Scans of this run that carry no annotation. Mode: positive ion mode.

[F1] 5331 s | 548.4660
- 270.2168/188
- 305.1831/172
- 306.1622/166
- 313.2731/160
- 462.4161/296
- 490.3446/367
- 506.3079/196
- 530.7540/771
- 531.4583/999
- 540.2269/296

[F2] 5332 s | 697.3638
- 221.0112/58
- 311.3355/176
- 323.3421/999
- 340.1379/214
- 573.5927/70
- 580.7228/220
- 638.2905/52
- 639.5611/48
- 679.3836/328
- 680.3563/804

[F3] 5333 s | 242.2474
- 86.0793/74
- 143.1614/645
- 156.0756/126
- 182.0171/570
- 183.0940/260
- 184.2274/999
- 196.2076/190
- 200.1506/86
- 224.2386/216
- 225.0379/123

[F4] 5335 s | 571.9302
- 273.0488/205
- 430.4456/210
- 431.2086/330
- 512.2156/254
- 543.5052/110
- 553.3495/240
- 554.6066/378
- 555.3951/257
- 563.2143/999
- 563.9294/189

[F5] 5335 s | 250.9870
- 167.9921/29
- 176.0523/40
- 223.9765/248
- 233.1163/25
- 241.9871/999
- 250.9874/932

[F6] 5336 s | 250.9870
- 109.1082/106
- 117.1333/189
- 123.0798/245
- 149.1496/156
- 168.2191/143
- 175.0403/199
- 176.0540/203
- 193.0812/145
- 209.1198/234
- 233.2643/999

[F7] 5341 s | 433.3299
- 85.0750/455
- 99.1294/196
- 127.0850/628
- 141.1231/745
- 149.0198/229
- 275.1369/978
- 289.0947/999
- 293.1077/380
- 307.1789/292
- 320.9236/77

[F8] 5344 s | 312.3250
- 185.1760/327
- 226.9171/992
- 252.1559/468
- 253.2720/999
- 254.9500/318
- 266.2358/408
- 267.2371/312
- 279.3194/294
- 294.2303/699
- 295.2570/630

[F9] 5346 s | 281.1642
- 104.9923/270
- 149.0235/575
- 150.0268/999
- 151.0287/611
- 213.2041/131
- 214.7491/123
- 256.8929/125
- 264.2405/151
- 278.0919/117
- 281.1623/190

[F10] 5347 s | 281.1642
- 149.0853/94
- 150.1466/103
- 151.0861/187
- 205.0592/205
- 206.0652/439
- 207.0874/999
- 221.2154/30
- 245.2657/31
- 263.2915/178
- 264.3194/41

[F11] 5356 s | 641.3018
- 249.2984/48
- 267.2601/545
- 283.2961/46
- 340.0144/246
- 495.4629/37
- 524.5295/75
- 570.0721/32
- 580.6483/40
- 622.8085/50
- 624.2047/999

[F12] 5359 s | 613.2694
- 239.2975/444
- 264.2478/83
- 340.1288/310
- 355.2844/48
- 356.2007/110
- 357.2151/95
- 358.1507/81
- 555.4501/158
- 595.1804/189
- 596.2760/999

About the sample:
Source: Homo sapiens
MS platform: LTQ Orbitrap Velos
Preparation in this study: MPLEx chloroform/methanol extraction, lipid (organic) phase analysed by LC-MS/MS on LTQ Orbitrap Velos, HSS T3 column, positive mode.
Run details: treatment: mock infection; time: 0 h; material: primary human microvascular endothelial cells; method: lipidomics, positive mode, HSS T3 column, LTQ Orbitrap Velos; extract: MPLEx chloroform phase (lipids)
Project: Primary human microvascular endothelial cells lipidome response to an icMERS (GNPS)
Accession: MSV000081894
